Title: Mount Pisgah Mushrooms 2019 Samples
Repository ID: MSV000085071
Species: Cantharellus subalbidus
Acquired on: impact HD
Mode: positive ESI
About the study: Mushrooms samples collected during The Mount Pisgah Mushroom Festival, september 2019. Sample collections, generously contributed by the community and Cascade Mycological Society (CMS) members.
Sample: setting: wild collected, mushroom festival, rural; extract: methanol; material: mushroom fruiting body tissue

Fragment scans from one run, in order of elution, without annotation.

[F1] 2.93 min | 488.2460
123.021:10 130.027:13 140.049:8 156.045:26 168.046:100 169.049:9 173.073:8 185.074:92 186.060:8 186.074:7 203.086:58 204.070:28 305.163:6 323.175:25

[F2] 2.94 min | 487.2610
123.021:8 130.027:13 140.049:10 156.045:35 168.046:100 169.050:9 173.074:7 174.058:12 185.074:73 186.059:12 203.086:44 204.070:88 205.073:8 323.175:16

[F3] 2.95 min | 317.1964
98.071:10 102.030:6 116.046:2 158.097:100 159.069:3 159.101:8 166.103:5 184.115:11 252.182:35 253.185:7 270.194:53 271.197:9

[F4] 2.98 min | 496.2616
110.047:13 156.056:16 163.092:4 222.110:7 223.114:3 268.115:6 303.148:5 448.241:10 450.256:43 451.258:13 452.267:6 493.235:5 494.243:39 496.262:100

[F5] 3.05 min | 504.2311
95.034:12 125.000:5 163.092:25 168.057:44 184.056:23 191.089:11 193.105:30 209.101:6 218.086:7 255.108:6 301.132:6 337.155:17 486.219:16 504.231:100

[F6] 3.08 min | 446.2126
91.028:4 105.046:2 121.078:4 124.016:100 125.019:6 131.063:3 408.175:3 426.186:8 427.189:2 428.201:7 429.203:2 444.196:4 444.291:10 446.213:38

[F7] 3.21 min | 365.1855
132.060:2 192.083:1 286.170:2 304.180:3 306.195:1 330.198:1 345.159:2 346.192:4 347.195:2 348.209:6 349.212:1 350.223:1 363.169:15 365.185:100

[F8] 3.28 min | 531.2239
81.042:17 99.055:9 107.061:10 109.041:20 121.078:17 125.073:100 147.096:15 149.075:12 158.991:12 186.988:14 205.000:16 273.172:12 291.184:20 531.224:36

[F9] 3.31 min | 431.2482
81.042:10 83.022:4 99.055:5 106.004:4 107.061:4 109.040:10 123.032:100 124.017:8 124.035:7 125.073:16 147.095:5 247.130:11 248.116:4 431.248:33

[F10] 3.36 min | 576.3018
109.040:4 125.073:6 136.040:45 244.105:8 260.138:61 261.140:9 268.092:3 392.186:11 426.244:17 427.248:5 444.256:100 445.259:26 446.262:4 576.302:42

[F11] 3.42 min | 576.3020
125.073:8 136.040:49 244.105:8 260.138:80 261.141:12 268.092:4 392.186:17 393.189:4 426.245:22 427.247:6 444.256:100 445.259:28 446.262:4 576.302:48

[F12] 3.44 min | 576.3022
125.074:9 136.040:60 244.107:8 260.138:95 261.142:13 291.183:7 392.187:17 426.245:24 441.229:6 444.256:100 445.259:30 573.318:6 574.316:8 576.303:50
